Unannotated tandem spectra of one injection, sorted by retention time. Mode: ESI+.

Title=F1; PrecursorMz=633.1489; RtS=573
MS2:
87.0436=148
90.9061=118
171.0995=112
213.1065=107
225.0455=114
231.2094=102
247.2010=157
278.9192=109
284.8097=105
285.0077=148
286.0304=146
288.0091=130
299.0571=109
300.0618=116
301.0544=123
301.2096=105
310.3236=114
329.6988=150
346.7857=109
355.0826=116
382.7327=116
417.2502=107
452.8008=118
458.3166=107
465.3612=123
623.3052=141
630.3377=123
633.1450=999

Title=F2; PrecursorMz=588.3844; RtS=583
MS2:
90.9781=188
132.0972=211
154.0865=207
157.1199=211
181.9454=200
184.8934=181
184.9772=177
199.1254=219
215.1543=188
227.1556=192
273.0703=207
282.1420=204
282.8169=188
285.8236=269
301.2060=173
302.2142=184
307.1519=200
307.3087=277
342.7695=177
347.7783=165
352.8087=165
371.2385=177
382.7689=219
408.9430=238
452.3649=173
585.3767=200
585.8679=238
588.3875=999

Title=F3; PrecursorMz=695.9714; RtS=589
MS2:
87.0442=804
117.0941=416
150.0543=523
151.1423=416
175.1284=537
203.1274=999
206.1533=530
233.1653=483
235.1560=442
261.1703=664
262.1691=510
272.1781=442
296.1871=396
313.7232=537
319.2098=449
322.9625=490
369.7928=389
420.2611=456
446.7191=456
452.3194=449
533.3115=396
551.5034=992
552.5066=550
561.3604=442
577.5172=463
614.9568=429
693.4628=603
694.4054=483

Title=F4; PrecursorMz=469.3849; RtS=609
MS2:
116.0691=105
132.9876=160
140.9551=105
156.1365=82
162.9128=96
167.1082=153
176.0572=87
185.9112=141
188.1105=89
193.0223=114
198.9613=80
217.0099=137
226.9490=121
241.1870=96
242.9375=87
284.8130=94
323.0978=103
343.1415=135
378.3584=114
421.2921=105
427.2868=98
427.3155=84
466.3554=107
467.2027=82
467.3101=139
467.3528=91
467.3637=84
469.3848=999

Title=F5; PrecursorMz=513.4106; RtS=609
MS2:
82.9424=80
90.9630=92
109.8642=71
124.0887=98
135.0056=114
162.0436=87
184.8827=76
256.2619=70
262.8585=76
283.2652=85
284.2597=71
286.1868=83
286.2440=102
286.9810=67
308.1248=74
326.8102=77
334.8079=74
344.9962=90
365.2002=76
378.9502=79
381.8022=79
390.9589=71
453.2831=111
469.3019=85
474.3756=67
475.0210=73
511.4104=76
513.4111=999

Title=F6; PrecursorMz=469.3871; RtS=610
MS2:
132.9878=114
134.0168=84
146.9127=84
148.0014=102
154.0943=112
157.0299=82
162.9050=69
176.0665=205
185.8900=80
190.9022=96
198.9646=98
211.1440=73
254.2427=69
255.2453=82
335.9737=75
412.0778=93
413.2812=73
423.7939=87
428.3106=84
429.0483=96
448.6700=91
458.1261=94
467.1995=69
467.3661=89
467.5347=73
467.8098=134
467.8701=118
469.3879=999

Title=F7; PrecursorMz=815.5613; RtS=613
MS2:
81.0364=186
99.0828=125
117.0933=483
139.0736=136
157.1271=127
175.1306=332
177.1202=132
186.1244=311
233.1720=180
255.1533=128
257.1577=150
273.1962=151
291.2178=211
302.2093=217
302.2428=140
311.7162=121
313.2004=253
340.7236=142
422.2076=146
446.2816=150
458.3305=134
468.8381=140
482.8486=121
588.3841=159
600.8175=121
649.8174=125
813.0786=188
815.5646=999

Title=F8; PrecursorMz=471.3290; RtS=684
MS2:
90.9746=104
128.9544=185
148.9704=134
168.8917=124
175.0331=121
176.0664=274
184.8859=153
184.9761=111
191.0314=92
193.7667=92
194.9945=104
200.9464=131
211.0459=96
219.0035=141
219.2095=119
242.8421=156
246.0683=96
326.9944=111
333.0070=116
335.0271=94
339.2538=101
374.1910=94
415.2032=126
415.2964=151
427.3044=111
469.2730=161
469.3850=260
471.3311=999

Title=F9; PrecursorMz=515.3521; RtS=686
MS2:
90.9781=103
101.0711=122
106.9478=138
158.9642=136
162.0435=107
175.0331=225
176.0386=111
176.0670=118
184.8877=114
185.0934=118
196.1865=111
210.0528=91
218.9233=101
229.1012=95
240.9090=114
242.9869=93
243.0210=122
256.2682=118
271.1192=101
295.2224=114
311.1258=97
324.1489=89
365.2645=107
469.3185=103
494.4435=87
513.4111=130
513.5209=91
515.3529=999

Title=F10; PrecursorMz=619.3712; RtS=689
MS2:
129.0360=108
132.9928=102
148.9537=125
156.9481=117
158.9669=189
162.0495=98
176.0370=100
181.9545=114
184.8863=119
216.9218=117
226.9532=102
230.9869=94
243.0286=92
254.8778=104
281.0061=144
282.9723=98
317.0888=106
341.1539=92
396.8474=108
515.1559=108
573.3666=173
573.4323=94
579.0298=137
615.2498=100
616.5953=194
617.4164=92
617.5953=144
619.3686=999

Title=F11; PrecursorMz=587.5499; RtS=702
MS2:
90.9782=91
152.1048=62
157.1225=101
158.9641=91
162.0520=93
176.0691=71
179.0513=62
181.9490=81
190.0467=94
216.9278=142
226.8812=65
226.9534=71
252.8759=75
281.2926=68
285.9662=82
299.3130=77
307.0977=72
317.9814=71
318.8647=90
325.8889=84
337.9596=140
385.0129=64
406.9857=67
512.4611=84
531.0548=67
543.4865=84
585.4415=64
587.5510=999

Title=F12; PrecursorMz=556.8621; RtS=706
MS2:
80.9469=472
90.9751=472
120.0020=346
161.0131=346
162.0490=409
176.0646=999
208.8939=488
216.8288=370
216.9238=559
226.9498=976
284.8206=338
285.9419=354
287.8713=417
296.9986=401
312.8226=527
324.1319=378
330.9639=346
354.8061=440
355.1806=417
364.8971=370
437.1816=440
457.2668=440
464.9719=393
520.4694=378
545.3104=378
553.4103=393
553.8593=393
555.2169=362

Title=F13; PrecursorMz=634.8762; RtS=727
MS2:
71.0950=170
90.9746=156
135.0059=113
158.9659=190
162.0487=173
162.9588=115
176.0622=226
191.0314=108
200.9548=115
216.9753=127
226.9493=999
252.8816=106
298.0377=154
311.2951=113
320.2249=130
320.8655=118
323.9388=142
326.8865=127
329.2269=122
343.1165=106
355.8892=154
385.0471=142
398.0194=106
428.9289=127
428.9742=103
631.3947=230
632.3957=149
633.2523=118

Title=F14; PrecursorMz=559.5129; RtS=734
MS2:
90.9729=310
148.9357=162
150.9341=185
154.9907=136
158.9653=194
162.0491=159
168.0703=200
171.8410=139
175.0402=278
208.9621=165
216.9206=379
223.0958=148
226.9519=417
288.9911=180
298.0295=145
357.1601=136
357.1902=142
395.2029=148
433.0085=130
449.2788=171
457.2865=136
487.2727=165
513.3806=142
515.3209=287
530.4284=162
556.6771=165
557.4372=185
559.5137=999

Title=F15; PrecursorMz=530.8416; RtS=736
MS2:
90.9737=578
130.1604=370
134.0215=245
135.0071=250
158.9627=999
159.9731=255
162.0488=473
162.9969=286
170.9647=229
175.0278=229
175.0568=245
176.0682=229
184.8926=213
224.9356=317
226.9487=297
237.0715=270
283.2626=265
284.2839=219
310.8674=213
312.1516=245
347.1383=317
363.3420=245
371.1668=255
383.0526=219
386.1597=219
420.3797=250
503.9369=260
529.2640=328

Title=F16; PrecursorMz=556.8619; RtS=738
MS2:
80.9470=588
90.9758=790
148.0330=483
158.9613=677
159.9632=451
161.0134=387
176.0615=999
184.8888=379
200.9570=765
216.9229=701
217.9283=483
226.9529=540
227.9602=467
228.9788=395
254.2542=451
283.2964=443
290.8544=459
310.3282=483
347.0609=516
361.3143=403
413.2656=467
421.0529=427
485.3466=508
509.4992=443
514.2396=443
514.4245=370
553.8604=387
554.5717=419

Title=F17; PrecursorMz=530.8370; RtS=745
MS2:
47.9918=165
90.9775=258
158.9654=464
175.0322=152
181.9476=140
186.9122=184
200.9532=221
201.1623=196
208.8900=177
226.9521=999
227.9497=292
230.9851=140
242.2835=140
256.9555=202
270.0003=159
320.8638=152
324.8966=168
325.0221=137
327.7263=140
346.7883=140
351.9606=143
362.8514=143
396.8719=149
414.4032=143
473.2795=196
486.3030=174
487.3557=149
491.0269=221

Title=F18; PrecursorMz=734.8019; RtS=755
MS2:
82.9424=128
90.9764=137
156.9624=144
158.9678=158
207.8807=133
226.9517=999
227.9536=142
256.9151=170
256.9597=116
256.9820=114
270.1582=142
324.0027=123
354.8694=133
362.9294=126
380.9695=128
392.9468=137
394.1852=126
430.9286=163
432.9146=154
467.3235=135
494.9705=140
532.3226=121
568.0066=121
640.9132=133
650.4095=119
652.8808=137
689.4426=119
697.9034=119

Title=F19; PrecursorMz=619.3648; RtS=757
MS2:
107.9683=146
158.9615=173
159.1169=139
162.9961=183
170.1574=123
176.0607=191
182.1230=152
203.0598=131
208.8884=128
209.0148=120
210.0500=170
212.9997=146
218.9211=125
268.8663=141
280.9954=120
315.8009=157
316.0765=141
388.9423=123
413.2248=125
450.9807=123
515.3307=131
573.4500=123
583.8746=157
596.8772=136
616.1461=131
616.5972=157
617.3873=139
619.3691=999

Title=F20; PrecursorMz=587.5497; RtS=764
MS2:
80.9487=119
107.9641=138
133.0864=156
134.0168=119
156.9701=128
158.9628=147
176.0603=103
192.0438=156
200.1356=93
216.9244=112
244.8971=103
248.8780=112
264.9915=96
295.9240=96
301.1240=112
307.9476=107
311.2951=96
312.8262=121
318.9846=117
331.1666=100
337.9595=117
357.1429=152
460.3238=107
549.4426=121
556.2246=128
565.3762=138
583.9752=121
587.5466=999

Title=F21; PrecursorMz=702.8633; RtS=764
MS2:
90.9727=101
107.8505=153
148.9533=105
158.9622=330
193.0064=107
216.9226=208
226.9507=999
227.1353=105
229.1440=105
243.9380=128
266.8523=101
272.7558=124
276.9479=126
296.9679=99
297.9175=130
298.0242=180
310.8253=117
330.0028=105
334.9323=124
362.9239=214
441.1685=103
464.9721=111
470.9538=103
484.0723=120
497.8367=101
546.8456=111
699.4548=103
699.9329=115

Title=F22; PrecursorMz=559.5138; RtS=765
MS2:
82.9550=104
122.8825=114
133.0884=138
158.9651=252
162.0444=88
162.9975=98
176.0678=112
204.0605=132
216.9250=315
216.9690=92
218.9147=138
219.1000=108
226.9512=315
262.9885=102
265.1496=100
279.0520=104
284.9171=94
286.0389=122
311.0069=110
353.1598=88
367.2432=100
394.8877=87
411.1251=102
411.2702=90
420.4398=112
513.4042=114
515.3360=126
559.5100=999

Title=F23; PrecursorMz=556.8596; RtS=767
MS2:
90.9764=414
111.0447=329
147.0788=324
158.9664=312
183.9435=267
200.9564=278
216.9218=431
218.9179=420
226.0728=386
226.9513=999
230.0324=358
242.2877=312
284.8302=284
286.9919=312
287.0252=352
354.8359=272
367.8915=284
406.9684=460
411.2627=380
415.8916=380
457.2667=312
477.4424=295
508.7311=352
531.3601=363
536.8594=363
553.3539=307
553.6486=295
555.1277=312

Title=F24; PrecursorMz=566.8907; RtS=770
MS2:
61.9495=135
90.9762=391
131.0875=105
135.0061=110
152.1193=107
155.1203=165
158.9633=789
162.0518=430
162.9971=107
163.0529=149
176.0626=133
226.9510=999
227.9722=158
252.8755=123
256.9253=110
256.9572=119
270.9731=135
283.3030=165
288.0843=128
298.0312=224
309.3275=160
310.3139=114
336.9367=110
344.9310=123
429.1682=133
439.4005=117
480.2970=144
565.2917=137

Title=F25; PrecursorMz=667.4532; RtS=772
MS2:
107.9560=121
145.0922=147
174.9519=121
185.9907=132
186.1235=145
216.9230=145
224.2181=123
226.9520=999
244.1607=162
247.8494=162
253.1604=145
255.1696=121
268.9972=138
287.6832=116
298.9691=127
312.9921=114
315.2117=125
326.9878=114
328.8922=114
329.1518=121
362.9258=516
398.9845=136
446.8075=127
463.9343=123
481.3218=134
625.9958=136
655.4354=140
664.3668=132

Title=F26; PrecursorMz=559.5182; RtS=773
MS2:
61.0407=131
134.0193=135
141.1799=112
158.9655=259
162.0489=112
216.9234=166
217.9254=172
218.9219=147
219.9343=118
226.9515=734
252.9704=108
284.9214=124
286.9854=131
310.9098=126
320.8481=114
336.9878=195
340.9919=137
352.8996=214
354.8966=129
355.0014=139
422.9846=164
434.9490=106
443.1505=118
497.1767=106
551.8925=137
557.3764=110
557.4966=112
559.5175=999

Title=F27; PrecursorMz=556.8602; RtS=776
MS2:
90.9754=590
91.9785=298
125.0208=262
134.0169=237
148.9777=313
158.9646=303
159.9631=318
162.0517=247
162.9995=247
216.9203=646
226.9541=999
238.9823=282
256.9379=303
273.1008=262
282.9683=227
284.8172=318
295.2065=267
311.2848=298
313.1781=237
315.1830=288
334.9835=288
352.7873=293
437.1322=257
493.2922=242
515.3198=449
554.3611=282
554.4121=252
554.7351=262

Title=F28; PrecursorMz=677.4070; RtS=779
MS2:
87.0509=129
140.0665=189
175.0324=143
184.8905=129
200.9530=242
206.9526=124
207.1328=189
218.9173=113
226.9421=134
269.3054=113
270.9794=124
272.0252=131
273.0241=122
301.8996=120
308.9904=157
312.0397=129
348.9282=117
402.8312=147
418.1718=145
454.9516=113
456.9551=117
539.8882=110
542.0197=117
572.7957=150
631.4304=147
640.4136=134
650.9201=115
677.4044=999

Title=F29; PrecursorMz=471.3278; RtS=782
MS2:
80.9467=106
100.0923=63
105.1444=148
118.9697=115
129.8609=122
130.8345=106
132.9898=132
140.9716=68
158.9686=134
162.9965=94
175.0320=134
176.0639=106
178.2215=125
184.8908=101
200.9513=129
201.0502=136
210.9500=113
216.9192=125
225.1021=78
244.9122=113
292.9591=80
334.9607=87
337.1326=115
357.1383=75
375.1789=108
425.3126=118
427.3238=89
471.3280=999

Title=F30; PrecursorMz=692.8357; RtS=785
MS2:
158.9650=448
158.9836=120
162.0513=149
185.8896=133
216.9213=350
216.9485=160
218.9167=129
226.9509=999
301.1027=131
302.0002=115
315.0164=122
319.1899=151
328.8872=127
330.3417=179
338.3712=163
352.8984=120
353.8027=122
362.9257=206
372.0014=149
387.0500=118
409.2570=165
420.8762=172
422.9055=120
426.8638=127
447.8232=122
551.3336=115
612.4247=129
689.4465=133

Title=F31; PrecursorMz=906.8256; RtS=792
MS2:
140.0694=128
163.0020=124
180.8241=137
200.9492=165
226.9509=999
227.0454=124
259.9225=142
294.9347=119
332.6769=135
361.2647=142
362.9274=809
363.9106=124
364.9352=140
366.0031=151
430.8372=167
430.9160=710
431.9206=197
498.9042=516
566.8893=426
582.8373=137
607.8153=119
633.8427=126
634.8716=302
635.8914=154
692.8405=128
702.8652=181
767.4783=312
866.9534=128

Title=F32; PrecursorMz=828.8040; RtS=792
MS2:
80.9505=174
158.9645=367
216.9258=367
218.9234=272
226.9507=999
256.9856=154
259.9225=164
288.2561=171
336.0283=141
338.9755=148
352.8913=211
352.9738=154
354.8925=179
354.9261=146
362.9309=257
420.8840=443
422.8751=156
422.9391=159
472.8885=138
485.1052=143
516.7891=148
546.8317=143
556.8676=146
565.7970=148
624.8791=166
717.7263=136
762.4893=191
763.4963=204

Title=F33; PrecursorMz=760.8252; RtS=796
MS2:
90.9785=144
96.9397=124
106.9689=129
158.9637=239
184.0717=207
185.0813=142
186.0746=144
200.9469=129
216.9228=304
218.9245=122
219.9288=133
226.9532=999
254.7758=120
285.0020=153
320.8659=131
325.2966=131
344.0381=133
352.9008=210
354.8963=153
420.8820=171
478.8474=167
488.8774=122
488.9796=117
490.8584=158
514.7356=140
516.7174=124
570.8685=115
628.8436=117

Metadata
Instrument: maXis
Run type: blank
Data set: CF Strains Todd Hewitt Agar
